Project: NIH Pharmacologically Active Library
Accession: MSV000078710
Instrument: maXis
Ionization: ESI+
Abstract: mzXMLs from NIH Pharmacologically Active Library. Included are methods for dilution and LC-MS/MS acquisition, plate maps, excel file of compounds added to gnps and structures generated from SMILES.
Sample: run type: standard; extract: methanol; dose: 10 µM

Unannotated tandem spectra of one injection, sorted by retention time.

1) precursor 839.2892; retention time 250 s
431.1338 100
433.1312 32
432.1360 26
434.1324 7

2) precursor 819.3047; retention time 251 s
238.0624 100
377.1214 40
294.0875 29
296.0874 23
240.0568 22
206.0322 20
220.0527 17
208.0572 16
320.0706 16
208.0382 15
241.0624 12
379.1208 12
297.0900 11
295.0946 9
239.0619 9
334.0840 8
378.1324 7
248.0443 7
209.0638 7
172.0981 6
288.0352 6
207.0389 6
303.0869 5
394.1286 5
431.1154 5
305.0833 5
170.0586 5
286.0598 5

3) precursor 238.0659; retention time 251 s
137.0142 100
143.0712 93
142.0653 70
102.0471 60
115.0530 47
139.0125 34
170.0611 33
101.0368 30
178.0406 27
116.0627 26
117.0648 24
155.0271 20
165.0085 20
128.0602 18
138.0141 18
132.9248 16
87.9403 14
187.0924 14
167.0086 14
99.0158 14
180.0541 13
76.9268 13
104.0269 13
109.0537 13
142.0274 13
66.0193 12
129.0388 12
171.9745 12

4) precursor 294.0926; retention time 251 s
149.0145 100
220.0524 39
222.0542 26
151.0118 21
116.0639 20
213.0870 17
128.0497 15
142.0379 15
156.0769 15
155.0677 15
157.0864 14
177.0063 12
76.0391 11
192.0600 11
177.0330 11
59.9892 10
248.0487 10
250.0508 10
59.0189 9
171.8936 9
179.0112 9
170.0640 9
115.0490 9
118.9783 9
137.0174 9
48.9497 9
86.1151 9
179.0217 9

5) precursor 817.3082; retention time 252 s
294.0843 100
657.2295 59
320.0666 55
206.0401 52
238.0673 48
377.1281 46
632.6702 46
638.6517 43
396.0157 42
239.0675 40
346.0880 39
472.1262 38
431.1291 36
208.0329 35
264.2525 35
432.1505 35
621.1982 34
518.8041 33
240.0610 32
442.4349 32
521.1278 31
320.8754 29
494.8115 28
292.1529 27
652.7113 26
378.1295 25
487.9377 25
601.6603 25

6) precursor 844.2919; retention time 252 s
433.1296 100
431.1381 65
434.1351 34
432.1367 31
289.2108 16
319.1130 15
386.9974 13
431.9850 12
301.1651 10
347.1738 10
208.0558 10
349.1607 10
391.8993 10
434.2135 10
764.8973 9
296.1262 9
601.9094 9
314.9349 9
382.2665 9
585.9031 9
532.8840 8
435.1357 8
528.5327 8
435.6580 8
655.9697 8
426.8172 8
605.8564 8
808.0343 7

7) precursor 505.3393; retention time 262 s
505.3331 100
94.9952 21
330.8482 20
163.0414 19
307.2533 18
333.2382 18
468.6803 18
350.8765 17
363.9478 17
71.8800 16
271.2538 16
340.0598 16
185.0041 15
285.8083 15
473.1333 14
291.1087 13
294.8596 13
365.1221 13
371.4281 13
395.1597 13
503.0840 13
378.8140 12
321.3954 12
403.3322 12
216.1217 11
280.8101 11
399.7944 10
481.4078 10

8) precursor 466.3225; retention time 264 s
274.1565 100
190.0793 23
377.1232 23
237.1136 21
350.8692 21
140.9615 20
274.1990 18
209.0874 18
302.0564 18
314.1754 18
412.2954 18
359.2512 17
249.8836 15
255.1464 15
246.1223 14
180.0672 13
228.8115 13
326.9536 12
383.1458 11
247.1194 10
422.4935 6
242.9384 5
425.3416 5
425.7727 4

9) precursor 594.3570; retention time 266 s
268.1426 100
254.1270 89
156.0792 51
270.1538 29
170.0954 24
194.0987 24
183.0845 23
225.1395 22
210.1191 21
194.0042 21
169.0867 20
211.1259 20
454.9853 20
551.1255 20
178.0751 19
221.8950 19
269.1499 19
410.2492 19
97.9688 19
328.2061 19
460.9954 19
209.0961 18
594.3590 18
102.0891 17
255.1287 17
287.0854 16
327.2193 16
99.0494 15

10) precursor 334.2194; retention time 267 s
193.0986 100
140.1084 99
142.1190 66
334.2208 65
115.0557 52
178.0804 42
193.1402 33
194.1068 27
140.0109 25
120.0596 24
198.0812 24
267.0647 23
58.9302 23
81.0426 22
165.0606 22
262.0598 22
321.0711 21
317.0963 20
179.0804 18
200.1314 18
191.0245 17
227.1737 17
240.9263 17
266.9769 17
327.9659 17
133.0968 16
234.0649 16
293.0207 16

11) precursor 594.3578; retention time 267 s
268.1389 100
225.1372 50
254.1259 36
165.0759 29
184.0958 26
467.1739 23
340.0638 23
195.0869 22
255.1342 22
478.7394 22
168.0814 21
188.1415 21
267.1200 21
346.7729 20
367.8354 20
327.2122 20
424.9191 20
123.9463 19
404.8450 19
328.2218 19
249.1041 18
470.1599 18
337.1997 17
238.7809 17
237.0923 16
390.1750 16
485.0792 16
496.9073 16

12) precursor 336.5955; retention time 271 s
198.0358 100
189.0315 49
180.0255 45
199.0276 45
171.0403 43
276.0174 36
176.0096 35
207.0448 33
258.0089 33
167.0098 32
240.0013 32
223.1123 25
105.0708 24
167.0278 24
67.9397 23
120.0549 22
189.0737 21
265.0091 21
177.0011 20
135.9268 19
237.0434 19
239.0172 19
266.9995 19
172.0214 19
283.0078 19
115.0544 18
239.9940 18
162.0089 18

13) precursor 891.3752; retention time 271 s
321.1006 100
347.0809 31
304.0717 18
322.1011 17
167.0153 17
286.0634 12
256.1111 12
348.0855 8
323.0954 6
240.1160 5
100.1123 4
131.0565 4
468.1607 4
288.0523 4
349.0875 4
306.0896 3
446.1928 3
184.0148 3
305.0739 3
127.1353 3
120.0558 3
241.1056 3
93.1172 3
321.0447 3
246.8225 3
324.0871 3
97.0706 3
150.0652 3

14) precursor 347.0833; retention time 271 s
245.0029 100
150.0697 65
146.0736 58
258.0191 52
179.9765 51
171.0410 48
186.9831 48
206.9719 47
223.0826 46
309.0391 46
95.9073 45
222.0908 45
103.0567 43
267.1689 43
139.0236 42
116.0590 41
340.0456 41
313.0442 40
169.9990 39
200.1089 39
211.1360 39
182.0331 37
276.9582 37
118.0595 36
231.9323 36
263.0274 36
227.9605 35
188.0106 34

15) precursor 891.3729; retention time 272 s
321.1006 100
347.0817 34
167.0153 31
304.0746 22
286.0632 20
305.0796 9
322.1048 9
100.1138 9
256.1096 8
323.0976 6
169.0153 5
324.1091 5
139.0494 5
150.0624 4
240.1115 4
446.1900 4
490.1352 4
348.0845 4
168.0177 4
288.0616 3
447.1989 3
289.0718 3
315.7298 3
349.0919 3
226.0880 3
280.9739 3
468.1623 3
111.9007 3

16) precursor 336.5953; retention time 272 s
207.0434 100
198.0380 81
171.0459 54
264.9944 39
180.0246 38
191.0300 37
252.9924 36
162.0950 33
167.0432 33
264.0161 33
258.0211 32
247.0132 31
115.0534 31
233.2314 31
158.0760 30
103.0527 29
172.0448 29
179.9845 28
217.0798 28
283.0073 28
208.0068 28
212.0073 28
118.9218 27
122.9402 27
162.0139 27
176.0152 27
240.0004 26
333.9766 25

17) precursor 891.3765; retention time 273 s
321.1019 100
347.0796 32
167.0156 23
286.0634 21
304.0735 21
322.1032 18
348.0853 6
240.1098 5
256.1075 5
323.0969 4
446.1879 3
305.0759 3
100.1130 3
120.0564 2
287.0659 2
150.0657 2
168.0178 2

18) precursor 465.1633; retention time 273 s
343.0810 100
369.0608 71
377.0550 24
359.0493 21
286.0630 19
150.0660 18
167.0160 18
121.0387 18
103.0538 17
304.0773 15
378.0729 14
283.0020 13
344.0896 13
107.0489 12
367.0561 11
166.0369 10
240.1156 10
256.1127 10
301.0136 9
264.9963 8
304.1058 8
385.0285 8
379.0574 8
402.0475 8
421.0380 8
251.8699 7
225.0370 7
275.9754 7

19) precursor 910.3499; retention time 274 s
369.0628 100
468.1679 66
343.0839 42
370.0639 18
469.1706 10
344.0858 8
321.1037 6
502.1443 6
484.1271 4
371.0557 4
304.0745 3
347.0740 2
366.0523 2
485.1307 2

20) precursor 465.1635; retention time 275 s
343.0846 100
369.0565 98
377.0668 49
167.0146 30
286.0588 28
304.0723 27
366.0592 25
238.0907 24
207.0375 22
350.8170 22
344.0834 22
344.0428 21
359.0592 21
167.9884 20
100.1118 19
183.0628 19
324.2170 19
103.0484 18
359.0330 18
170.0871 18
196.0359 18
166.0002 17
169.0115 17
109.0639 16
250.1699 16
119.0693 16
166.0280 16
348.0971 15

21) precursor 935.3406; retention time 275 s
490.1453 100
250.1745 73
492.1767 42
369.0638 35
502.1332 35
594.6545 34
348.0897 30
366.1650 28
441.9402 28
472.1512 28
506.0573 28
552.1255 28
585.3433 28
753.9864 28
753.1505 27
791.4119 27
371.0639 26
492.1357 26
570.9435 26
667.9254 26
491.1459 25
777.0096 25
483.3139 24
488.1390 23
503.1244 23
594.1304 23
709.2808 23
550.4292 22

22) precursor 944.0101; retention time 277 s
450.1407 100
637.1016 93
676.9414 93
753.7617 93
555.9338 90
230.2556 88
251.1119 88
612.1417 88
232.1046 86
714.7291 86
262.9430 83
706.9445 83
133.9774 81
466.8635 79
804.6861 76
831.5673 71
430.8718 69
552.8970 69
584.7988 69
355.0568 67
595.0325 67
370.8604 64
570.9810 64
457.7568 57
673.9308 57
710.7758 57
635.8513 55
413.0915 50

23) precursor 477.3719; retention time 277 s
250.1765 100
251.1747 37
181.0432 12
59.9952 11
131.9989 11
223.0881 9
159.0858 9
323.2126 8
215.1016 8
249.7889 8
475.3262 8
251.1263 8
251.9894 8
254.2218 7
368.8394 7
315.1777 7
319.0552 6
306.9008 6
434.2330 6
253.0173 6
261.7759 6
430.2729 6
253.2960 6
151.1074 5
156.0726 5
214.9178 5
252.1948 5
458.2893 5

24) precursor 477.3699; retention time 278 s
250.1752 100
251.1734 28
475.3034 20
313.0085 17
252.1285 13
276.8948 13
165.8309 13
252.1917 13
93.0440 12
158.0982 11
112.0016 10
195.1200 10
173.0066 10
185.9364 10
164.9197 9
251.1308 9
244.9806 9
292.0297 9
299.1781 9
344.1017 9
107.9649 9
185.2098 9
235.0645 9
244.8872 9
247.1755 9
386.1590 8
248.2876 8
229.1968 8

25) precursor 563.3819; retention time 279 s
563.3735 100
250.1795 4
274.7465 3
534.3774 3
272.9942 3
412.4208 3
501.0284 3
536.2424 2
317.2982 2
553.1644 2
364.2481 2
501.2379 2
438.5076 2
449.8542 2
445.3528 2
153.0565 2
335.1451 2
561.4293 2
455.1592 2
508.4647 2
405.7303 2
444.8111 2
371.2174 2
410.7935 2
209.0903 2
429.2955 2
552.1678 2
406.8777 2

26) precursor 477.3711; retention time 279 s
250.1766 100
251.1794 23
475.4049 11
320.1266 10
298.2462 9
326.8961 9
253.1316 8
475.3366 8
475.2989 8
237.1780 8
345.2734 8
466.9372 8
218.8546 7
69.0284 7
339.2018 7
475.3310 6
442.8697 6
387.0242 6
250.1134 5
248.2408 5
460.8755 4
252.2521 4
357.2020 4
250.8505 2
341.2466 2

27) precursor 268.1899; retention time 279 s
191.0125 100
187.0973 90
208.1140 85
197.1226 84
148.9525 79
182.0866 79
257.7185 77
53.9331 75
155.0699 74
183.0844 74
116.0654 72
122.0919 72
142.0649 72
192.0207 67
136.0312 66
145.0865 66
165.0883 66
107.0714 64
173.1141 64
230.8936 64
94.0664 61
153.0491 61
144.0766 57
168.9184 57
185.1206 52
239.9448 52
250.0032 52
200.8894 48

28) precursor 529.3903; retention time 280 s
529.3942 100
482.3746 45
123.1168 43
250.1777 37
156.1401 35
126.9872 34
332.1206 33
362.9884 33
136.0383 32
139.1151 32
295.1506 31
95.0846 29
329.2324 29
206.8803 28
414.8864 28
328.9580 28
402.8014 28
526.2469 27
368.9051 26
175.0312 25
185.1235 24
62.9950 23
122.8784 23
342.2655 23
485.8907 23
140.1391 23
215.0379 23
343.2721 23

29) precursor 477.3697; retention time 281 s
250.1742 100
351.8769 14
103.9213 13
223.9485 13
283.0529 12
226.1610 12
314.1051 11
352.8557 11
255.1530 10
357.2248 10
252.8184 10
225.1534 9
308.0427 9
251.1792 9
252.1820 9
304.8998 9
233.0278 9
475.3370 9
251.1092 8
365.1112 8
175.0259 8
184.1256 8
227.2818 8
359.2440 8
144.0982 8
222.1264 8
340.8719 8
108.9268 8

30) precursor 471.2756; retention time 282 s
250.1740 100
247.1346 75
197.1187 22
372.2152 21
394.8594 21
363.1019 20
129.0228 18
224.1390 18
340.9526 18
286.9403 17
334.8646 16
251.1879 16
328.8531 15
248.8873 15
323.0892 15
201.9091 14
242.0799 13
369.0310 10
246.1255 9

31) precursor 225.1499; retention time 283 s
225.1467 100
195.1008 55
177.0923 39
57.0689 35
100.9541 34
174.9892 32
156.0680 30
153.0567 29
120.0815 29
202.0310 29
94.0414 28
109.0994 28
167.0716 28
149.0964 27
170.0925 27
91.0526 26
139.0377 26
78.9421 25
105.0627 25
123.0826 25
136.1196 25
184.9667 25
107.0509 25
133.0972 25
143.1180 24
156.9694 23
120.9534 22
121.0606 22

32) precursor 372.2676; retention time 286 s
157.0764 100
200.1146 96
260.1382 27
224.8576 23
46.9936 22
185.0959 22
172.0864 21
183.0736 21
53.0074 19
200.0778 19
106.0585 19
233.9917 18
126.1452 18
158.0813 18
159.0830 18
192.9134 17
211.9869 17
159.0608 16
156.0827 16
169.0786 16
58.0291 15
132.0791 15
358.2107 15
139.0094 15
144.0813 15
198.0195 15
201.1227 15
261.0843 15

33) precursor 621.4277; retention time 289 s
215.8589 100
376.4592 96
358.7539 94
413.4607 94
449.8801 90
579.3548 81
132.9867 77
194.0071 75
538.4069 75
379.1634 73
361.2425 65
394.2431 65
125.0568 62
441.7860 62
573.1531 62
516.8020 60
366.1427 58
543.8795 58
223.0856 56
242.9698 56
505.3419 56
387.2087 54
401.9910 52
323.9380 50
545.3566 42
611.9905 38
618.2548 31

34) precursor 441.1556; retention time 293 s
208.0889 100
165.0340 48
234.0677 19
209.0903 17
191.0168 12
133.0634 9
166.0404 9
235.0754 5
210.0890 5
167.0319 5
236.0647 5
192.0234 4
107.8844 3
224.8905 3
160.0517 3
130.8628 3
207.0806 3
105.0443 2
151.8842 2
179.0564 2
211.0780 2
132.9269 2
272.1662 2
143.9763 2
164.0266 2
227.1347 2
322.8246 2
100.1258 2

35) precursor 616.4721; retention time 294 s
217.1736 100
325.1927 88
132.9843 86
372.2882 80
275.0798 77
288.8720 75
470.9629 71
472.1731 71
226.1728 70
175.1364 68
288.9465 68
120.0792 64
331.1852 64
518.2731 64
287.1393 63
431.1245 63
426.7673 61
252.1352 59
305.1256 55
243.0067 54
385.1510 54
353.3006 52
449.4660 52
451.4853 52
540.2183 52
597.3904 52
355.1774 48
362.3741 48

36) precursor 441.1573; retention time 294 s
208.0878 100
166.0401 16
192.0228 16
209.0923 14
159.0411 13
234.0680 11
165.0360 11
210.0768 11
207.8031 8
174.0451 7
432.2495 7
133.9872 7
191.0104 7
281.1174 7
194.0181 7
91.1190 6
134.0607 6
208.1303 6
133.0649 6
281.0807 6
99.9985 6
160.0414 6
168.8513 6
235.0662 6
203.0704 6
120.0509 5
267.1559 5
360.2595 5

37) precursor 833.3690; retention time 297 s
428.1717 100
429.1765 27
430.1731 26
431.1712 16
432.1856 12
371.2113 10
370.2091 9
203.0701 8
406.1975 7
325.1062 7
310.1312 7
320.7784 7
226.9455 6
747.4257 6
270.9261 6
283.1060 6
398.8955 6
392.1989 5
193.1040 5
341.1397 5
619.8332 5
294.6853 5
321.1242 5
537.3810 5
831.5101 5
288.9191 5
406.4921 5
160.1394 5

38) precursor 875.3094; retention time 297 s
468.1108 100
470.1086 97
432.1375 76
471.1171 65
406.1953 64
433.1359 55
434.1310 53
407.1941 37
472.1149 37
469.1184 29
368.1960 23
408.1867 23
370.2085 21
458.4343 15
628.7847 14
325.1528 14
601.7662 14
370.0561 14
561.0657 14
111.9743 13
211.8390 13
130.8786 13
430.1542 12
436.1348 12
204.8267 12
467.0056 12
469.3397 12
371.9153 12

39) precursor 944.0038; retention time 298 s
537.3903 100
538.3981 26
944.0022 24
468.9776 19
175.1152 17
537.4686 16
539.1357 16
636.3937 16
741.6580 15
129.9830 14
142.9344 14
413.4963 14
628.7098 14
530.3449 14
540.2639 14
698.8027 13
486.9390 13
495.9576 13
538.3272 13
541.1155 13
270.0161 12
407.1665 12
540.4073 12
536.2327 12
696.7838 12
412.8288 12
540.3703 12
559.9301 12

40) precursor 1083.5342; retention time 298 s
406.1941 100
407.1914 25
408.1917 25
180.2006 6
274.9145 6
355.7811 5
339.8212 5
589.3466 4
260.7626 4
340.7097 4
411.2047 4
141.0843 4
314.7787 4
156.9516 4
408.9194 4
609.1516 4
202.0758 4
658.2130 4
816.8596 4
175.0283 4
284.1988 4
1032.8820 4
133.0851 3
145.8978 3
409.2010 3
322.2165 3
406.2531 3
406.7650 3

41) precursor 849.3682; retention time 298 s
406.1896 100
408.1856 50
407.1922 45
409.1935 17
698.7028 16
355.0607 15
205.1288 15
153.0416 14
306.9079 14
191.1068 13
163.0287 13
682.1092 13
206.0991 12
332.9476 12
640.2758 12
104.8932 12
443.3050 12
176.8869 11
404.2080 11
724.0019 11
404.6563 11
501.0280 11
652.0742 11
298.1222 11
808.0045 11
405.9866 10
847.4434 10
325.1313 10

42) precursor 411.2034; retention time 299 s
254.1053 100
408.1906 92
191.0835 87
205.0982 85
207.0774 60
409.1939 60
204.0905 59
253.0984 59
206.1057 49
203.0826 45
192.0903 39
265.0966 39
165.0628 38
266.1049 36
190.0729 33
209.0943 32
241.0975 31
242.1060 31
217.0955 31
283.1115 30
228.0916 30
256.1176 30
284.1083 30
179.0821 28
270.1049 28
267.1155 27
297.1269 27
285.1166 26

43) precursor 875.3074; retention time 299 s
432.1402 100
470.1061 82
468.1030 77
469.1162 66
471.1148 63
406.1912 47
408.1886 43
472.0963 40
407.1995 32
435.1197 31
757.9207 28
270.1404 27
217.0825 26
434.1362 26
557.1172 25
406.2514 25
433.1353 25
323.1366 24
473.0959 24
223.1149 23
433.1605 22
298.1119 22
326.1549 21
269.1306 21
674.0242 21
325.1623 20
707.4476 20
811.5156 20

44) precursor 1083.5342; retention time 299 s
406.1909 100
408.1901 34
407.1894 24
409.1916 23
704.2960 18
684.7108 14
327.2018 14
733.2965 14
342.2987 13
996.0331 13
135.0047 13
326.9462 13
768.1026 12
914.8850 12
730.1577 12
1021.5593 12
594.7367 11
776.7818 11
524.7449 11
201.1828 10
410.1077 10
800.7786 10
823.2661 10
404.4321 9
871.0953 9
449.9889 9
472.7610 9
589.7332 9

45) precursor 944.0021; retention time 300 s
537.3875 100
538.4026 33
329.2505 26
417.9285 25
430.8479 24
432.1296 23
909.6146 21
226.9519 21
405.7348 21
247.0102 20
589.8261 20
415.1338 19
327.1628 19
538.9518 19
323.9522 18
393.3465 18
537.3256 18
609.2215 18
692.7927 18
742.6137 18
602.7003 18
561.9864 17
794.8489 17
211.7698 17
457.1491 17
530.5522 16
539.3873 16
786.6998 15

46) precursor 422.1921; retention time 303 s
205.0986 100
285.1293 80
191.0870 69
254.1100 63
247.1007 41
242.1025 40
253.1035 40
207.0767 39
265.1017 37
241.1051 34
266.1028 31
405.0492 31
254.9971 29
255.1122 29
214.9648 29
177.0460 28
260.9397 28
209.0817 27
305.1013 26
227.0664 26
265.1264 26
217.0974 25
195.0702 25
114.9808 24
170.9865 24
233.0945 24
252.0909 24
123.1167 24

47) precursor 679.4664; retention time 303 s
679.4639 100
537.6030 14
535.7495 12
75.9349 11
583.8517 11
499.9332 10
572.2380 10
330.1248 10
651.4703 10
444.1692 9
524.1165 9
563.0906 9
663.1249 9
325.1675 9
454.8027 9
290.9834 8
677.6986 8
405.8587 8
323.1501 8
618.7343 8
227.9273 7
450.9229 7
378.7872 7
203.0193 7
573.1859 7
360.8488 6
355.0911 6
434.7812 5

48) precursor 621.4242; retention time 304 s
621.4167 100
203.0051 50
454.0432 50
326.1625 48
429.2956 48
408.2159 47
480.7097 47
324.8446 46
431.9637 43
377.7459 41
528.3581 40
445.9999 39
352.1791 38
375.7833 38
612.3691 37
267.1883 36
357.1644 36
381.8769 34
538.4156 33
619.4127 32
398.1489 31
394.1676 30
395.2392 30
472.2250 29
273.1126 28
511.3186 27
128.0525 22
567.1170 22

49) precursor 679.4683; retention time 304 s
679.4609 100
616.4096 6
445.7730 6
214.0291 6
564.5273 6
485.2325 5
426.7138 5
439.9426 5
262.1822 5
444.0895 5
520.3186 5
120.0814 5
397.7678 5
485.1799 5
523.7657 5
577.2386 5
406.1956 4
273.0699 4
302.0807 4
328.7773 4
673.9473 4
353.9518 4
422.2114 4
478.4955 4
370.9338 4
415.8515 4
581.1233 4
559.1491 4

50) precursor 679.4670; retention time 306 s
679.4585 100
554.4191 3
327.2557 3
480.8357 3
421.8225 3
470.7464 3
430.7355 3
198.8885 3
199.1524 3
341.9525 3
445.2515 3
538.4426 3
603.4421 3
155.0474 3
398.0532 3
510.7196 3
673.2233 2
144.0597 2
450.9393 2
543.1266 2
276.1071 2
624.0273 2
624.4351 2
629.9530 2
341.0036 2
442.2538 2
617.3481 2
479.0393 2

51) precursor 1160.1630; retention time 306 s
239.1604 100
237.1134 28
418.8966 25
241.0619 24
848.0576 24
865.8456 24
984.7645 24
120.9859 22
240.1610 22
602.1031 22
612.9103 22
226.9515 22
830.2880 21
915.6736 20
1038.1722 20
1039.2050 20
871.2361 19
944.9030 19
866.7360 19
339.1501 18
630.8825 18
920.6613 18
1156.7744 18
628.9693 18
285.1021 17
945.0008 17
533.7421 16
409.1770 15
